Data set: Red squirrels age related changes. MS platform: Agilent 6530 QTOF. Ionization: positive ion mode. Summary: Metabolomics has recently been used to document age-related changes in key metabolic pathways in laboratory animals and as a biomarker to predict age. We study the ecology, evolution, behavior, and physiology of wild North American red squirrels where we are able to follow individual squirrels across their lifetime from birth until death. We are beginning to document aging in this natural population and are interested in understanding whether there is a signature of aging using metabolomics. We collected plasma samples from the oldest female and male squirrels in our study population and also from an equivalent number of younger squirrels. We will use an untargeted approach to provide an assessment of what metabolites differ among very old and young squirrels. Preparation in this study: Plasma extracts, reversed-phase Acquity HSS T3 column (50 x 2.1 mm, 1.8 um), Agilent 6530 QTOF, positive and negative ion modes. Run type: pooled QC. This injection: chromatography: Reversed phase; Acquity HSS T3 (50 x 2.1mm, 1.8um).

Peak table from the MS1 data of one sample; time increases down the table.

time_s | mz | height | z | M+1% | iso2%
1501 | 810.070 | 3.0e3 | - | - | -
1501 | 845.576 | 2.9e3 | - | - | -
1501 | 841.572 | 2.7e3 | 2 | 90 | -
1501 | 159.984 | 2.6e3 | - | - | -
1501 | 822.595 | 9.9e3 | 1 | 50 | 31
1501 | 504.344 | 6.9e3 | 1 | 30 | -
1501 | 339.182 | 4.4e3 | - | - | -
1501 | 413.776 | 4.4e3 | - | - | -
1501 | 806.073 | 3.7e3 | - | - | -
1501 | 773.600 | 2.9e3 | - | - | -
1501 | 750.548 | 2.7e3 | - | - | -
1502 | 818.070 | 7.3e3 | 1 | 41 | -
1502 | 827.059 | 3.7e3 | 2 | 90 | -
1502 | 821.077 | 3.3e3 | 1 | 77 | 40
1502 | 829.570 | 7.4e3 | 2 | 92 | -
1502 | 433.765 | 3.1e3 | - | - | -
1503 | 839.060 | 3.0e3 | 2 | 110 | -
1503 | 361.170 | 2.3e3 | - | - | -
1506 | 768.556 | 9.6e3 | 1 | 47 | -
1512 | 807.074 | 3.8e3 | - | - | -
1512 | 798.084 | 2.9e3 | - | - | -
1512 | 785.051 | 2.4e3 | - | - | -
1513 | 798.597 | 1.3e4 | 1 | 52 | -
1513 | 726.543 | 1.1e4 | 1 | 49 | -
1513 | 766.538 | 6.2e3 | 1 | 52 | -
1513 | 827.066 | 3.2e3 | - | - | -
1513 | 815.059 | 5.8e3 | 2 | 101 | -
1513 | 818.071 | 5.3e3 | - | - | -
1513 | 420.764 | 4.6e3 | 2 | 43 | -
1514 | 506.361 | 1.3e4 | 1 | 30 | 8
1514 | 782.597 | 1.1e4 | 1 | 56 | -
1514 | 806.575 | 9.9e3 | - | - | -
1514 | 337.168 | 6.7e3 | - | - | -
1514 | 421.764 | 6.3e3 | 2 | 53 | -
1514 | 425.277 | 4.1e3 | - | - | -
1514 | 804.577 | 3.7e3 | - | - | -
1514 | 821.074 | 3.4e3 | - | - | -
1514 | 826.579 | 3.1e3 | - | - | -
1514 | 792.586 | 2.5e3 | - | - | -
1514 | 720.591 | 1.1e4 | 1 | 43 | 11
1514 | 424.777 | 7.0e3 | 2 | 56 | -
1514 | 830.579 | 4.8e3 | 2 | 89 | -
1514 | 862.625 | 3.5e3 | 1 | 51 | -
1514 | 840.066 | 3.1e3 | - | - | -
1514 | 888.527 | 3.0e3 | 1 | 64 | -
1514 | 422.763 | 3.0e3 | 2 | 54 | -
1514 | 814.056 | 2.3e3 | - | - | -
1515 | 437.785 | 6.0e3 | 2 | 61 | -
1515 | 434.274 | 4.2e3 | - | - | -
1515 | 834.086 | 3.6e3 | - | - | -
1515 | 870.560 | 3.5e3 | 1 | 60 | -
1515 | 840.608 | 3.4e3 | - | - | -
1515 | 742.572 | 2.8e3 | 1 | 53 | -
1515 | 740.559 | 2.6e3 | - | - | -
1515 | 760.590 | 6.8e3 | 1 | 45 | 18
1516 | 799.582 | 6.4e3 | - | - | -
1516 | 795.596 | 4.1e3 | - | - | -
1516 | 827.568 | 5.0e3 | 1 | 75 | 53
1517 | 758.596 | 1.4e4 | 1 | 57 | -
1517 | 819.078 | 6.2e3 | - | - | -
1517 | 800.072 | 4.4e3 | - | - | -
1517 | 783.585 | 3.8e3 | - | - | -
1517 | 810.064 | 3.1e3 | - | - | -
1517 | 803.078 | 3.1e3 | 2 | 84 | -
1517 | 815.621 | 1.3e4 | - | - | -
1517 | 406.777 | 1.0e4 | 2 | 49 | -
1517 | 835.078 | 4.2e3 | - | - | -
1518 | 802.592 | 4.2e3 | - | - | -
1518 | 828.071 | 3.7e3 | 2 | 104 | -
1518 | 816.077 | 3.1e3 | - | - | -
1518 | 823.078 | 3.0e3 | 1 | 52 | -
1518 | 822.084 | 6.0e3 | - | - | -
1518 | 780.575 | 5.8e3 | 1 | 54 | -
1518 | 339.173 | 4.3e3 | - | - | -
1518 | 532.377 | 4.1e3 | 1 | 27 | -
1518 | 492.346 | 4.0e3 | 1 | 31 | -
1518 | 807.580 | 3.9e3 | - | - | -
1518 | 876.561 | 2.8e3 | 1 | 63 | -
1518 | 702.542 | 2.3e3 | 1 | 55 | -
1519 | 820.078 | 2.6e3 | - | - | -
1519 | 716.559 | 3.0e3 | 1 | 49 | -
1519 | 205.987 | 2.6e3 | - | - | -
1520 | 429.371 | 4.6e3 | 1 | 38 | -
1520 | 174.958 | 4.0e3 | - | - | -
1520 | 605.302 | 2.9e3 | 1 | 49 | -
1520 | 414.272 | 2.7e3 | - | - | -
1520 | 414.770 | 2.6e3 | 2 | 56 | -
1520 | 429.787 | 2.3e3 | - | - | -
1520 | 842.598 | 7.8e3 | 1 | 55 | -
1520 | 404.780 | 7.2e3 | 2 | 47 | -
1520 | 860.585 | 2.5e3 | - | - | -
1520 | 798.069 | 2.5e3 | - | - | -
1520 | 866.546 | 2.5e3 | 1 | 70 | 67
1521 | 840.587 | 9.7e3 | 1 | 57 | -
1521 | 809.071 | 3.9e3 | - | - | -
1521 | 428.782 | 2.6e3 | - | - | -
1521 | 801.073 | 2.5e3 | - | - | -
1521 | 799.564 | 7.1e3 | - | - | -
1521 | 762.597 | 3.8e3 | 1 | 42 | -
1522 | 383.756 | 6.7e3 | 2 | 49 | -
1522 | 182.970 | 5.3e3 | - | - | -
1522 | 862.617 | 2.7e3 | 1 | 54 | -
1522 | 825.070 | 2.7e3 | - | - | -
1522 | 176.952 | 2.3e3 | - | - | -
1522 | 784.587 | 7.9e3 | - | - | -
1522 | 431.785 | 6.1e3 | 2 | 49 | -
1522 | 407.757 | 4.5e3 | - | - | -
1522 | 801.059 | 2.4e3 | - | - | -
1522 | 603.300 | 2.4e3 | 1 | 42 | -
1523 | 848.610 | 1.2e4 | 1 | 46 | 22
1523 | 392.779 | 6.6e3 | 2 | 54 | -
1523 | 870.590 | 4.1e3 | 1 | 60 | -
1523 | 802.080 | 2.4e3 | - | - | -
1524 | 808.090 | 3.6e3 | - | - | -
1524 | 401.768 | 2.8e3 | - | - | -
1524 | 408.276 | 2.8e3 | 2 | 41 | -
1524 | 914.544 | 2.6e3 | - | - | -
1524 | 815.078 | 2.5e3 | - | - | -
1525 | 399.296 | 9.7e3 | 2 | 40 | -
1525 | 833.085 | 3.1e3 | 1 | 59 | -
1525 | 799.084 | 3.0e3 | - | - | -
1525 | 842.074 | 2.7e3 | - | - | -
1525 | 428.793 | 2.6e3 | - | - | -
1525 | 434.772 | 5.8e3 | 2 | 51 | -
1525 | 805.093 | 4.4e3 | 2 | 109 | -
1525 | 811.075 | 2.6e3 | - | - | -
1525 | 365.182 | 2.3e3 | 1 | 35 | -
1526 | 826.086 | 3.9e3 | 1 | 47 | -
1526 | 447.281 | 3.6e3 | 2 | 66 | -
1527 | 437.784 | 1.0e4 | 2 | 54 | -
1527 | 852.573 | 3.2e3 | 2 | 104 | -
1527 | 437.788 | 1.1e4 | 2 | 49 | -
1527 | 843.588 | 7.2e3 | 2 | 100 | -
1527 | 426.787 | 6.3e3 | 2 | 31 | -
1527 | 847.089 | 3.9e3 | 1 | 42 | -
1527 | 433.773 | 3.4e3 | - | - | -
1527 | 845.090 | 2.5e3 | 2 | 70 | -
1528 | 816.594 | 1.4e4 | - | - | -
1528 | 831.586 | 9.6e3 | 2 | 106 | -
1528 | 817.588 | 7.9e3 | - | - | -
1528 | 363.183 | 5.0e3 | 1 | 26 | -
1528 | 416.777 | 2.8e3 | 2 | 54 | -
1529 | 841.079 | 4.6e3 | - | - | -
1529 | 435.771 | 3.1e3 | - | - | -
1530 | 896.563 | 2.5e3 | 1 | 70 | -
1531 | 639.496 | 5.7e3 | 1 | 45 | 15
1531 | 802.061 | 4.0e3 | - | - | -
1531 | 811.066 | 2.5e3 | - | - | -
1531 | 395.756 | 5.4e3 | 2 | 52 | -
1531 | 838.086 | 3.3e3 | - | - | -
1532 | 663.454 | 7.5e3 | 1 | 49 | -
1532 | 431.785 | 6.6e3 | 2 | 52 | -
1532 | 806.582 | 4.6e3 | 2 | 57 | -
1532 | 761.621 | 2.3e3 | - | - | -
1532 | 842.600 | 9.8e3 | 1 | 62 | -
1532 | 685.435 | 9.3e3 | 1 | 48 | 14
1532 | 400.778 | 7.2e3 | 2 | 50 | -
1532 | 827.611 | 3.3e3 | - | - | -
1532 | 736.543 | 2.7e3 | 1 | 50 | -
1532 | 810.078 | 2.6e3 | - | - | -
1533 | 792.584 | 7.9e3 | 1 | 62 | -
1533 | 826.081 | 3.6e3 | - | - | -
1533 | 429.785 | 2.5e3 | 2 | 63 | -
1533 | 409.765 | 2.3e3 | - | - | -
1534 | 408.764 | 5.0e3 | 2 | 53 | -
1534 | 790.062 | 2.4e3 | - | - | -
1534 | 804.571 | 2.6e3 | - | - | -
1535 | 803.614 | 5.3e3 | - | - | -
1535 | 783.571 | 3.2e3 | - | - | -
1535 | 828.596 | 2.7e3 | - | - | -
1535 | 520.376 | 4.1e3 | 1 | 31 | -
1535 | 828.587 | 3.7e3 | 2 | 97 | -
1535 | 428.774 | 2.3e3 | 2 | 65 | -
1536 | 383.757 | 6.5e3 | 2 | 49 | -
1536 | 633.308 | 4.9e3 | 1 | 41 | -
1536 | 337.166 | 2.5e3 | - | - | -
1536 | 758.577 | 5.6e3 | - | - | -
1536 | 205.987 | 2.6e3 | - | - | -
1537 | 844.601 | 5.3e3 | 1 | 52 | -
1537 | 823.083 | 4.1e3 | - | - | -
1537 | 158.999 | 3.0e3 | - | - | -
1537 | 902.555 | 2.8e3 | 1 | 69 | -
1537 | 884.596 | 3.9e3 | 1 | 61 | -
1537 | 892.550 | 3.5e3 | 1 | 56 | 58
1537 | 880.562 | 3.4e3 | 1 | 68 | 57
1537 | 98.962 | 2.7e3 | - | - | -
1537 | 890.577 | 2.6e3 | 1 | 56 | -
1538 | 862.626 | 6.3e3 | 1 | 54 | -
1538 | 176.953 | 3.3e3 | - | - | -
1538 | 133.930 | 3.0e3 | - | - | -
1538 | 174.958 | 4.9e3 | - | - | -
1538 | 185.988 | 2.8e3 | - | - | -
1538 | 139.982 | 2.5e3 | - | - | -
1539 | 826.605 | 4.9e3 | 1 | 54 | -
1539 | 639.496 | 7.4e3 | 1 | 44 | 14
1539 | 605.316 | 6.1e3 | 1 | 45 | 19
1539 | 427.775 | 4.8e3 | 2 | 41 | -
1539 | 898.551 | 2.8e3 | 1 | 54 | 63
1539 | 827.084 | 2.6e3 | 1 | 65 | -
1540 | 426.776 | 8.0e3 | 2 | 56 | -
